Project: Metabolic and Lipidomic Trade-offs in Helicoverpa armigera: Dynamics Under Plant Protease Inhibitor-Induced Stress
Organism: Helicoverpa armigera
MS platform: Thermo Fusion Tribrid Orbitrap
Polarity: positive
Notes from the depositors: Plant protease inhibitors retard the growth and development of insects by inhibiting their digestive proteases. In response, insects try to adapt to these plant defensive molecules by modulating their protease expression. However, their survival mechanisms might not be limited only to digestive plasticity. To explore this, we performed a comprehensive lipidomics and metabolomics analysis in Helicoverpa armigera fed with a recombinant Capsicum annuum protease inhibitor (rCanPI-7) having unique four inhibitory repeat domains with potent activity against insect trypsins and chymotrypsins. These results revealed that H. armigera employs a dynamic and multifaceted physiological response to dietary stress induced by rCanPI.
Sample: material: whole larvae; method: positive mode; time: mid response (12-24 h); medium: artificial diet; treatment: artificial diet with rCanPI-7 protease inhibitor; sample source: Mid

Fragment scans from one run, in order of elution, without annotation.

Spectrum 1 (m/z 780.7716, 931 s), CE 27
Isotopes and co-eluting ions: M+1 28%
184.0721:125 283.2614:110 284.2647:131 285.2684:45 311.2922:54 312.2958:77 495.4939:44 523.5256:86 524.5280:102 780.7667:999

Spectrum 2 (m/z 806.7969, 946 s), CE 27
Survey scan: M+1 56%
255.2301:27 283.2612:277 311.2923:189 522.5212:135 550.5523:189 568.5631:12 578.5834:16 806.7909:999

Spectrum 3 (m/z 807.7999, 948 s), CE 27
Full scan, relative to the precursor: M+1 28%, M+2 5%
255.2299:22 283.2612:178 284.2646:98 311.2924:127 312.2957:78 522.5212:47 523.5245:90 550.5520:57 551.5558:131 807.7944:999

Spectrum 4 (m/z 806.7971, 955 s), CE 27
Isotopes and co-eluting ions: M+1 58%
255.2303:30 283.2613:277 311.2924:209 522.5214:138 550.5524:182 568.5618:11 578.5815:18 623.4954:10 806.7910:999

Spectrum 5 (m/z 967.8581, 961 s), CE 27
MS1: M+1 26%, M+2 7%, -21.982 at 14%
598.4844:28 599.4888:26 626.5167:25 627.5202:22 663.6165:19 684.5945:25 685.5974:35 687.6147:20 711.6138:22 967.8514:999

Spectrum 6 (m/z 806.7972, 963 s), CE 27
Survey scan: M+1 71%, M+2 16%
146.9807:11 184.0719:15 255.2301:22 283.2613:264 311.2923:212 522.5217:136 550.5523:188 578.5847:15 623.4987:18 806.7913:999

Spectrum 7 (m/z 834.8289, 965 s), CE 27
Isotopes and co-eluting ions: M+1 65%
283.2612:206 311.2923:280 550.5524:186 568.5627:9 578.5834:145 834.8221:999

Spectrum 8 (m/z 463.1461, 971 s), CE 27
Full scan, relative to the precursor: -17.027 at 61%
91.0570:123 149.0440:90 167.0544:96 225.0414:37 341.0154:59 342.0160:179 343.9950:41 359.0261:345 360.0265:999 430.0866:202

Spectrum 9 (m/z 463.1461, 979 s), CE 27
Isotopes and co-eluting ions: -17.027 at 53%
91.0569:132 149.0440:96 167.0544:104 225.0414:44 341.0154:72 342.0159:189 343.9950:31 359.0261:360 360.0264:999 430.0865:203

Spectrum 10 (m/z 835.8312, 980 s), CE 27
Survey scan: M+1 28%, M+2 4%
92.8681:29 283.2614:145 284.2643:67 311.2923:176 312.2954:97 550.5524:62 551.5555:119 578.5819:57 579.5874:109 835.8254:999

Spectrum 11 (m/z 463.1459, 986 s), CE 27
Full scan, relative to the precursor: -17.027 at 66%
91.0570:122 149.0440:103 167.0545:109 225.0419:41 341.0157:60 342.0159:205 343.9956:36 359.0262:339 360.0265:999 430.0865:183

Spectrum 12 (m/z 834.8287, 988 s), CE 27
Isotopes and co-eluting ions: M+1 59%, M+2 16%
283.2613:200 311.2921:272 530.0230:13 537.4846:14 539.4438:17 550.5520:181 568.5659:19 578.5830:169 713.9242:14 834.8221:999

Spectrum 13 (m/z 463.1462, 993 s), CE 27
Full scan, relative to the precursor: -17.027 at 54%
91.0570:143 149.0441:107 167.0545:101 341.0152:64 342.0158:181 343.9950:38 359.0261:334 360.0265:999 430.0867:205

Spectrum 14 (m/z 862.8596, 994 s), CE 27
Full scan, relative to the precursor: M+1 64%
95.8710:34 283.2612:88 311.2923:401 563.4986:15 578.5834:238 596.5934:12 606.6139:61 862.8532:999

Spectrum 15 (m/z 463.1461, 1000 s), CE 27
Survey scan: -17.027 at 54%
91.0569:125 149.0439:96 167.0544:92 225.0413:40 341.0153:59 342.0159:193 343.9953:42 359.0260:369 360.0264:999 430.0866:203

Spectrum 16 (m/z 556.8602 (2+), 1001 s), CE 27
80.9472:57 89.0591:64 90.9762:76 133.0851:96 148.8450:51 158.9630:151 216.9213:846 226.9499:999 352.8962:110 371.2253:73

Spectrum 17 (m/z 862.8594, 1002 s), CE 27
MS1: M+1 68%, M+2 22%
95.8713:32 95.8743:25 283.2614:123 311.2925:370 406.8759:19 563.4994:28 565.5127:19 578.5837:273 606.6143:59 862.8531:999

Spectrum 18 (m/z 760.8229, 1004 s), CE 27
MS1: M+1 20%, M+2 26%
184.0722:999 185.0755:40 216.9213:126 226.9501:164 352.8947:63

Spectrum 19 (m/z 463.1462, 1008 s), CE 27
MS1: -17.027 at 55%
91.0569:128 149.0440:118 167.0543:102 168.0540:39 225.0415:39 341.0153:64 342.0161:192 359.0260:334 360.0264:999 430.0863:189

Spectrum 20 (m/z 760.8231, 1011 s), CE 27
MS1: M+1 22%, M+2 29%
158.9630:40 184.0722:999 185.0755:35 216.9213:111 226.9501:192 352.8951:57 420.8831:30

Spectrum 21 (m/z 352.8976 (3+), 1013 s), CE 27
80.9475:999 90.9762:962 158.9631:930 173.4961:239 173.5059:137 209.1159:306 216.9214:355 226.9498:180 237.1106:985 293.1736:156

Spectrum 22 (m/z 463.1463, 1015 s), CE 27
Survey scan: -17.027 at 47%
91.0569:132 149.0439:106 167.0544:115 225.0416:40 341.0159:62 342.0157:188 343.9947:38 359.0260:332 360.0264:999 430.0865:187

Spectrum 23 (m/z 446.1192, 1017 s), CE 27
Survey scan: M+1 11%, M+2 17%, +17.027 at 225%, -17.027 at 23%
89.0590:76 91.0569:355 149.0440:218 167.0545:208 225.0411:83 325.9845:81 342.0158:197 343.9953:90 359.0260:323 360.0263:999

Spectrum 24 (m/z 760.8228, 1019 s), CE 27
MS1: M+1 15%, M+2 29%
184.0721:999 185.0755:40 216.9210:123 226.9499:179 352.8947:67

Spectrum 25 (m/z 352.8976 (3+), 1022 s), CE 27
80.9475:924 90.9762:973 158.9631:761 209.1158:312 216.9213:355 226.9496:155 237.1106:999 255.1207:106 293.1729:129 297.1671:79

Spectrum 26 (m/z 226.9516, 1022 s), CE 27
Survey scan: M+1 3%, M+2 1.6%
90.9762:999

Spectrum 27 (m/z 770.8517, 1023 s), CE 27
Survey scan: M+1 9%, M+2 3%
90.9762:67 158.9631:137 184.0721:108 226.9500:999 294.9360:33 362.9239:175 430.9112:54 462.3945:31

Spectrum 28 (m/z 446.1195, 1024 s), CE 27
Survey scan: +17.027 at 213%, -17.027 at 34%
89.0591:67 91.0570:296 149.0441:181 167.0545:209 168.0540:73 225.0413:68 342.0154:143 343.9956:76 359.0261:321 360.0265:999

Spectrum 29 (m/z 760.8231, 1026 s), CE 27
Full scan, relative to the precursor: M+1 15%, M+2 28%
158.9630:42 184.0721:999 185.0755:38 216.9212:132 226.9499:253 352.8950:73

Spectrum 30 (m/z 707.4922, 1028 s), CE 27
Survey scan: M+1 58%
75.9310:535 126.0443:495 181.1638:555 191.8067:623 226.9504:878 325.9955:595 390.7611:578 408.2321:999 436.8742:641

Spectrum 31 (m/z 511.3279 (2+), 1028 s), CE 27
87.0439:106 89.0593:981 102.0672:223 133.0852:999 146.0932:106 155.0989:135 173.4957:396 173.5053:352 177.1110:491 221.1375:215

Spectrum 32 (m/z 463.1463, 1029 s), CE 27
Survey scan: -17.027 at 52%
91.0569:117 149.0439:110 167.0545:104 168.0533:34 341.0153:52 342.0160:187 343.9948:38 359.0260:359 360.0264:999 430.0866:178

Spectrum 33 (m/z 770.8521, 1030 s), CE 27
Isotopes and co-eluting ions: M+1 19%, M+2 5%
90.9761:64 158.9635:122 184.0717:66 226.9499:999 362.9242:212 430.9123:63 569.8372:31

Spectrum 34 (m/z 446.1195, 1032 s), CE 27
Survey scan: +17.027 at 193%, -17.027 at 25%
89.0590:75 91.0569:319 149.0440:199 167.0544:173 168.0540:79 225.0413:82 325.9851:80 342.0158:173 359.0262:315 360.0265:999

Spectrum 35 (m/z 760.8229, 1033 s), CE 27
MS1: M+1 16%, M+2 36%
158.9631:36 184.0721:999 185.0758:44 216.9213:185 226.9499:276 352.8951:93

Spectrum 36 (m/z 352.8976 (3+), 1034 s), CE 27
80.9475:978 90.9762:960 158.9631:905 173.4970:302 209.1155:271 216.9215:354 226.9502:136 237.1106:999 255.1208:153 293.1725:109

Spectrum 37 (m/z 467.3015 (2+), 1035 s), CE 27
80.0539:149 89.0593:977 102.0668:130 124.0797:148 133.0852:999 155.0982:148 173.4966:529 173.5062:249 177.1109:285 221.1367:153

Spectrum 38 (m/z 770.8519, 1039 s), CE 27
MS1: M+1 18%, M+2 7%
90.9762:53 158.9630:107 184.0721:89 226.9500:999 294.9369:61 362.9242:185 407.8750:43

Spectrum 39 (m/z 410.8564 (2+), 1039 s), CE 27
80.9475:539 90.9762:200 148.9344:44 158.9631:224 173.4980:259 206.8928:204 216.9213:999 226.9499:80 406.0278:33 406.1241:35

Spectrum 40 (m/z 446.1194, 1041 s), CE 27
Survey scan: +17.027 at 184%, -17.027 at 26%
89.0590:98 91.0570:303 149.0440:174 167.0545:197 225.0415:65 325.9842:106 342.0160:152 343.9945:85 359.0260:331 360.0265:999

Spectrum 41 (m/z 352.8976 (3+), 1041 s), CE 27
80.9475:999 90.9762:932 158.9631:828 173.5004:112 209.1158:306 216.9212:365 226.9501:167 237.1105:971 255.1209:96 293.1729:102

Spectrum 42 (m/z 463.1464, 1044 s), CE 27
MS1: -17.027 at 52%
91.0569:130 149.0439:106 150.0426:37 167.0544:91 225.0414:39 341.0159:69 342.0158:202 359.0260:346 360.0264:999 430.0862:192

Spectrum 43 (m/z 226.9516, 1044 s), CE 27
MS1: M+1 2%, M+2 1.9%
90.9762:999

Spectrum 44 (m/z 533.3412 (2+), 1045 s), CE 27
87.0435:168 89.0593:999 102.0670:129 133.0852:794 155.0975:88 173.5016:586 177.1110:278 199.1240:146 221.1370:204 406.1549:80

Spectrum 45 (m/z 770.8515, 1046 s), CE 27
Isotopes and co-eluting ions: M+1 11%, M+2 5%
90.9761:60 158.9632:122 184.0723:68 226.9500:999 294.9371:59 362.9236:213 430.9105:53

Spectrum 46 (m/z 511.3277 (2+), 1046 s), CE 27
89.0593:856 102.0669:133 124.0799:134 133.0853:999 155.0981:130 173.4970:233 173.5059:121 177.1110:515 199.1239:217 221.1367:161

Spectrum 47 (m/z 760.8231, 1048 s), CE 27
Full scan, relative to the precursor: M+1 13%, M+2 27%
158.9630:51 184.0721:999 185.0754:36 216.9211:190 226.9500:309 352.8949:95 420.8823:31

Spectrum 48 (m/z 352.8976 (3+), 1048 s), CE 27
80.9475:987 90.9762:999 158.9631:777 173.5004:168 209.1158:240 216.9214:343 226.9502:120 237.1105:847 255.1206:138 293.1725:107

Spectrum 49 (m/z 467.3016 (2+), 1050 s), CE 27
87.0434:114 89.0593:988 102.0669:229 124.0798:117 133.0852:999 155.0980:132 173.5002:708 177.1110:515 199.1239:144 364.0217:112

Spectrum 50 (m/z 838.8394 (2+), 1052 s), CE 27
158.9632:78 173.4961:255 173.5058:141 226.9500:999 294.9366:154 362.9240:837 406.1813:57 430.9108:782 498.8979:107 1318.9132:52

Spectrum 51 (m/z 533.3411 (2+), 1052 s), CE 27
80.0539:102 87.0436:108 89.0593:932 102.0668:155 133.0851:999 155.0979:175 173.4937:110 173.5028:557 177.1111:442 221.1364:99

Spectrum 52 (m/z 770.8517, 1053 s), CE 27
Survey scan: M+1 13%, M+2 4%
90.9760:51 158.9631:161 184.0720:45 226.9500:999 294.9373:51 362.9240:220 430.9117:57

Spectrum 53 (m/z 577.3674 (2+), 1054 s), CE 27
80.0538:98 87.0435:224 89.0593:911 102.0668:255 133.0852:999 173.4966:231 177.1109:507 199.1242:135 221.1369:220 670.2717:88

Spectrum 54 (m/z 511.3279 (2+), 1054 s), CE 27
80.0539:147 89.0593:999 102.0667:127 124.0799:142 133.0852:838 155.0979:154 173.5016:145 177.1111:462 199.1237:186 221.1371:131

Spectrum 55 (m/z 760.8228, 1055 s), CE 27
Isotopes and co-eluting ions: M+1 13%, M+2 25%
158.9631:55 184.0721:999 185.0755:35 216.9212:200 226.9500:349 352.8949:111 362.9238:37 420.8833:42

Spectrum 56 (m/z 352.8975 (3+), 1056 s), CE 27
80.9475:916 90.9762:999 158.9631:791 173.4986:120 209.1159:259 216.9213:350 226.9500:161 237.1107:819 255.1206:84 293.1723:73

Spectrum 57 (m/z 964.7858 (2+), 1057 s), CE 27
158.9631:202 173.4999:999 216.9211:229 226.9498:636 352.8953:618 362.9243:431 420.8820:874 430.9112:355 488.8696:310 556.8558:211

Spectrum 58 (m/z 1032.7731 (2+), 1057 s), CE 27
173.5028:999 226.9500:450 352.8953:386 362.9243:253 420.8825:788 430.9121:265 488.8693:329 498.8988:217 624.8434:225 1999.9631:188

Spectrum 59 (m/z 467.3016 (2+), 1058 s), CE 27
87.0437:99 89.0593:880 102.0671:206 124.0802:175 133.0852:999 155.0983:117 173.4947:92 173.5032:137 177.1111:459 199.1245:138

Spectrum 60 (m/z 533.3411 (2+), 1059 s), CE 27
80.0539:137 89.0593:780 102.0668:137 133.0852:999 155.0981:237 173.4960:270 173.5055:172 177.1109:432 199.1242:212 221.1370:192

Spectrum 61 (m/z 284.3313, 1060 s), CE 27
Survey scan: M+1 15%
80.9473:16 95.0851:8 113.8900:8 147.9972:11 148.8232:8 148.8335:10 148.8435:15 148.8548:13 148.8763:9 284.3293:999

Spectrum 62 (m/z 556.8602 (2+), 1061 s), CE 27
80.9473:53 89.0590:48 90.9762:63 133.0851:74 158.9631:164 173.4962:43 216.9213:878 226.9500:999 352.8949:144 371.2245:52

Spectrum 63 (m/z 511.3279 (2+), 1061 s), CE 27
80.0541:135 89.0593:956 102.0672:162 124.0801:116 133.0852:999 155.0985:189 173.4966:327 173.5062:155 177.1109:491 221.1378:180

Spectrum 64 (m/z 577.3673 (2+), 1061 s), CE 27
87.0435:106 89.0593:718 102.0668:81 124.0796:113 133.0852:999 155.0982:85 173.4982:665 177.1111:435 221.1373:98 304.9739:88

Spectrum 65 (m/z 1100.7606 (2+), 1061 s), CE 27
158.9630:240 173.4991:999 226.9500:679 352.8955:287 362.9241:339 407.5021:231 420.8817:939 430.9109:593 488.8686:523 624.8480:243

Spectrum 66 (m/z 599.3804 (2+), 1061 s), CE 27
87.0435:140 89.0593:999 102.0668:170 133.0852:944 148.8374:157 148.8465:152 173.4946:162 173.5033:213 177.1110:502 221.1365:140

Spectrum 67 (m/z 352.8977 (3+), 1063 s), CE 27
80.9475:908 90.9762:999 158.9630:775 173.5037:126 209.1160:198 216.9214:303 226.9500:140 237.1106:666 255.1210:97 293.2094:105

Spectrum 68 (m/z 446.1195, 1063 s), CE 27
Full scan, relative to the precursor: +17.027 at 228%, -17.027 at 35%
89.0591:98 91.0570:338 149.0441:193 167.0544:156 325.9850:106 341.0150:88 342.0161:202 343.9949:123 359.0261:344 360.0266:999

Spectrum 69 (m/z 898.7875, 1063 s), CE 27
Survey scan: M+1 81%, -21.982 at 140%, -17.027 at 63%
81.0693:72 86.0958:61 184.0721:999 218.9185:80 226.9500:269 354.8926:103 362.9241:68 422.8790:53 599.4984:257 601.5147:561

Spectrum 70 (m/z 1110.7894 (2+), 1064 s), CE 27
90.9761:76 173.4993:776 226.9498:496 294.9369:107 362.9238:664 430.9108:999 498.8983:389 513.2247:79 566.8864:188 634.8715:125

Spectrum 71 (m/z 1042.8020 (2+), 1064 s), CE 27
158.9630:103 173.4971:380 173.5066:132 226.9499:600 294.9364:111 362.9239:783 406.1499:86 430.9108:999 498.8984:269 566.8846:153

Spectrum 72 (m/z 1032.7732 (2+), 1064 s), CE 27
173.4962:351 173.5049:340 226.9498:653 352.8942:715 362.9241:462 420.8818:999 430.9116:639 488.8685:863 556.8560:381 1999.9034:287

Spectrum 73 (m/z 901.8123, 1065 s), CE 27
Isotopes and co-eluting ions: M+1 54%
90.9760:244 158.9629:392 184.0722:176 226.9497:893 362.9233:175 430.9121:202 601.5148:558 602.5198:999 603.5297:218 604.5345:481

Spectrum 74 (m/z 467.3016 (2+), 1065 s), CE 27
80.0539:120 87.0434:117 89.0593:999 102.0668:234 124.0800:126 133.0851:951 173.4974:369 177.1108:359 199.1243:122 221.1364:112

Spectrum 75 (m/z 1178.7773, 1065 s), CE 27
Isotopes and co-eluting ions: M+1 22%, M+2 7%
148.8179:122 148.8287:107 148.8386:158 148.8492:177 148.8603:108 158.9628:115 226.9501:761 362.9240:810 430.9106:999 498.8975:226

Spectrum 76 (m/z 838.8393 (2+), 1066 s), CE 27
90.9763:66 158.9631:102 173.4992:60 226.9500:999 294.9367:158 362.9239:931 430.9109:856 498.8987:105 566.8854:46

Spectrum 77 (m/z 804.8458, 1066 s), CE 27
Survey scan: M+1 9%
86.0960:110 90.9762:290 146.9808:330 158.9630:319 184.0723:268 226.9500:999 362.9238:356 430.9108:235 621.4821:626 745.4731:164

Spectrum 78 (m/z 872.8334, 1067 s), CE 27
86.0958:34 95.0849:31 158.9631:48 184.0721:999 226.9499:178 362.9246:39 430.9104:57 575.4999:175 599.4997:97

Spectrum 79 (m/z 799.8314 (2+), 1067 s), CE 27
90.9761:333 158.9630:479 173.4973:493 184.0720:351 226.9499:999 352.8963:182 362.9242:343 407.8831:134 420.8832:281 430.9119:280

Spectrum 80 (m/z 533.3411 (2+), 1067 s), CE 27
80.0539:105 87.0434:156 89.0593:996 102.0668:154 124.0799:109 133.0851:999 148.8453:116 173.4987:202 177.1109:447 199.1238:230

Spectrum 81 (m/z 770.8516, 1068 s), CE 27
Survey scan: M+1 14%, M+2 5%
90.9762:70 158.9631:148 184.0720:32 226.9500:999 294.9369:53 362.9239:207 430.9109:70

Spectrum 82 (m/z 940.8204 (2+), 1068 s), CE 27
90.9760:282 158.9632:464 173.4959:312 173.5055:250 226.9501:999 362.9234:368 430.9127:383 498.8967:108 566.8840:144 1600.0250:116

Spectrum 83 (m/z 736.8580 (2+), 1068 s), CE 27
90.9762:204 158.9633:293 173.4984:434 226.9501:999 294.9377:48 362.9239:412 430.9110:373 464.8073:57 498.8979:81 1068.2897:50

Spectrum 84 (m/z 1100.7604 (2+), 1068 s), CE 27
158.9639:180 173.5023:509 226.9505:516 352.8965:299 362.9246:399 420.8817:999 430.9127:345 488.8715:394 556.8598:348 1567.2372:176

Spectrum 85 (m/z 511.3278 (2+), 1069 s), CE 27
80.0540:122 87.0435:186 89.0593:973 102.0668:145 133.0852:999 155.0979:170 173.4993:557 177.1110:410 199.1236:123 221.1374:165

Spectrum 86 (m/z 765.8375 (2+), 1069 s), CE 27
90.9760:189 158.9628:394 173.5025:807 226.9499:999 352.8952:202 362.9238:351 406.3283:125 420.8826:257 430.9119:155 556.8568:119

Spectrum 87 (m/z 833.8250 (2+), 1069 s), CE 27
90.9761:188 148.8294:135 148.8402:160 158.9630:411 173.5034:208 226.9500:999 352.8945:137 362.9235:194 420.8810:209 430.9113:212

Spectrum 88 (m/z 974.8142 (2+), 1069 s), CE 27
90.9761:57 158.9631:104 173.5036:159 226.9500:682 294.9367:117 362.9239:912 430.9108:999 430.9444:46 498.8976:221 566.8842:123

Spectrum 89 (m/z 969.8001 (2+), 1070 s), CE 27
90.9761:124 145.9590:87 158.9632:185 173.5017:999 226.9502:473 333.5599:86 362.9234:116 405.7152:105 420.8840:96 987.2860:86

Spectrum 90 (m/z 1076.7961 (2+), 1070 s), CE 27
90.9761:234 158.9631:395 173.4949:641 173.5046:999 226.9499:960 362.9244:200 430.9101:217 446.9413:159 993.9193:165 1425.3447:197

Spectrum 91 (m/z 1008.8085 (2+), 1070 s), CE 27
90.9760:219 158.9630:355 173.5027:835 226.9500:999 362.9240:315 406.4394:116 406.4707:114 430.9106:409 566.8861:167 1999.8464:145

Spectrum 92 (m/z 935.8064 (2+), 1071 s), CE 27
90.9760:405 148.8380:335 148.8481:320 158.9628:503 173.4944:267 173.5033:501 226.9500:999 362.9238:344 430.9123:397 619.6748:199

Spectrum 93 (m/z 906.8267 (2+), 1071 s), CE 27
90.9762:84 158.9633:135 173.4946:57 173.5042:114 226.9501:999 294.9367:121 362.9239:863 430.9110:890 498.8980:159 566.8848:71

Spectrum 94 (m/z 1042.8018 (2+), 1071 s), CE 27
158.9629:95 173.4966:74 226.9501:538 294.9369:67 362.9240:586 430.9109:999 498.8986:298 566.8853:141 634.8726:68 1999.7319:49

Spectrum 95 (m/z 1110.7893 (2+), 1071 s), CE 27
90.9763:76 158.9636:109 173.5022:479 226.9501:527 294.9380:52 362.9240:500 430.9110:999 498.8979:255 566.8847:167 634.8749:92

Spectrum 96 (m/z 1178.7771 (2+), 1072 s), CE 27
90.9761:97 158.9634:115 173.4977:706 173.5070:103 226.9500:652 362.9240:440 430.9108:999 498.8969:401 566.8879:391 702.8596:100

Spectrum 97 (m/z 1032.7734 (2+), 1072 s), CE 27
173.4954:396 173.5046:554 226.9500:732 352.8955:530 362.9242:486 408.6534:231 420.8822:999 430.9112:682 488.8705:659 556.8574:356

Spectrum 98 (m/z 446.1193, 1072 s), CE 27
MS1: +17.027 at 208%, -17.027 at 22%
91.0569:314 149.0439:198 167.0544:178 225.0413:60 325.9843:67 341.0154:80 342.0160:130 343.9951:82 359.0260:344 360.0264:999

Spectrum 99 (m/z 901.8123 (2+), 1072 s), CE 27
158.9631:175 173.4943:205 173.5037:703 184.0720:239 226.9501:708 430.9114:197 601.5156:423 602.5182:999 603.5322:336 604.5339:656

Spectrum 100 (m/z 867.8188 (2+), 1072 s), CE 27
90.9762:317 158.9631:277 173.5025:796 226.9500:999 352.8958:191 362.9226:189 406.9278:159 420.8833:122 430.9111:170 1500.0248:118

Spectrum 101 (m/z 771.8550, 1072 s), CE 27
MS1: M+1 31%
90.9762:123 133.0849:72 158.9631:246 184.0721:102 226.9499:999 227.9532:277 294.9363:55 362.9236:177 363.9274:63 430.9102:67

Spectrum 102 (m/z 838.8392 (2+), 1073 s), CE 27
90.9763:49 158.9631:130 173.4968:77 226.9500:999 294.9371:179 362.9239:902 430.9108:751 498.8977:115 566.8846:44

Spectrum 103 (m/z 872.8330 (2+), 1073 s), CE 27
90.9762:97 158.9630:127 173.5004:49 184.0721:999 226.9500:370 362.9238:138 430.9103:155 575.5005:320 599.4996:145 804.5449:58

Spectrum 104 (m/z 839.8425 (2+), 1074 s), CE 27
90.9760:170 158.9634:292 173.4941:110 173.5035:420 226.9498:999 227.9536:209 362.9236:539 363.9277:209 430.9105:441 431.9144:189

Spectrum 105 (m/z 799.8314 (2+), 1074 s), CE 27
90.9761:327 158.9629:406 173.5014:933 184.0723:372 226.9503:999 352.8958:214 362.9241:252 420.8829:206 430.9116:300 1191.9709:129

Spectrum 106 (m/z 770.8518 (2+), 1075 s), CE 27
90.9762:59 158.9630:99 173.5012:50 226.9499:999 294.9369:93 362.9237:504 430.9106:278

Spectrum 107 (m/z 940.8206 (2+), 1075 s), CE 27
90.9760:120 158.9630:316 173.4953:214 173.5049:234 226.9499:999 362.9238:333 406.5562:72 430.9110:320 498.8980:163 1262.7113:81

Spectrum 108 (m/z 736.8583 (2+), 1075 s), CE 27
90.9762:182 158.9631:286 173.4995:85 226.9499:999 294.9371:75 362.9238:386 430.9106:348 464.8063:42 498.8976:65

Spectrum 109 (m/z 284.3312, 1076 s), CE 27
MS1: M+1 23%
98.0437:6 134.9666:6 158.0873:7 159.1282:6 204.8152:8 273.1419:6 284.3291:999

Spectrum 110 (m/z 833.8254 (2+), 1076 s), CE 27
158.9628:326 173.4935:156 173.5026:999 226.9501:699 352.8958:116 362.9248:168 405.6942:109 420.8830:87 430.9124:133 666.6287:93

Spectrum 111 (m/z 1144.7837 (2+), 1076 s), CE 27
90.9761:312 158.9631:414 173.4946:325 173.5037:936 226.9497:999 362.9243:258 407.1200:209 407.1516:209 430.9113:268 704.6514:191

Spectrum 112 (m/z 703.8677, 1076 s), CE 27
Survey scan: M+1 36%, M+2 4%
89.0591:64 90.9759:87 133.0854:34 158.9630:192 184.0720:343 226.9499:999 227.9534:316 362.9245:83 363.9276:61

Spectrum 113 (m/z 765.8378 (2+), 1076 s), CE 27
90.9760:338 148.8347:150 148.8442:242 158.9630:560 173.4977:285 226.9505:999 352.8959:211 362.9242:307 420.8831:311 430.9103:151

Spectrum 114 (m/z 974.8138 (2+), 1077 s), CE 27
90.9762:78 158.9631:167 173.4995:238 226.9499:775 294.9368:127 362.9236:837 430.9107:999 498.8970:215 566.8839:124 634.8697:48

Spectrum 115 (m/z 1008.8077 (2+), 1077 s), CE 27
90.9762:182 158.9630:388 173.5004:918 226.9499:999 362.9231:390 406.2387:108 406.3477:108 430.9103:392 498.9011:161 1151.9729:89

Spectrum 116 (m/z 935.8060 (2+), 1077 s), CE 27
90.9762:214 106.4852:118 158.9628:322 173.4938:227 173.5029:999 226.9505:457 362.9240:162 405.8375:125 405.9607:117 1139.7943:128

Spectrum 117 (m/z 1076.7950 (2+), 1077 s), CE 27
90.9761:210 158.9632:378 173.4961:499 173.5055:307 226.9500:999 362.9250:236 407.5847:137 407.6537:152 430.9090:192 1041.7053:136

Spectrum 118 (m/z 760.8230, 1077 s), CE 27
184.0722:999 185.0755:44 216.9213:97 226.9500:177 352.8952:53
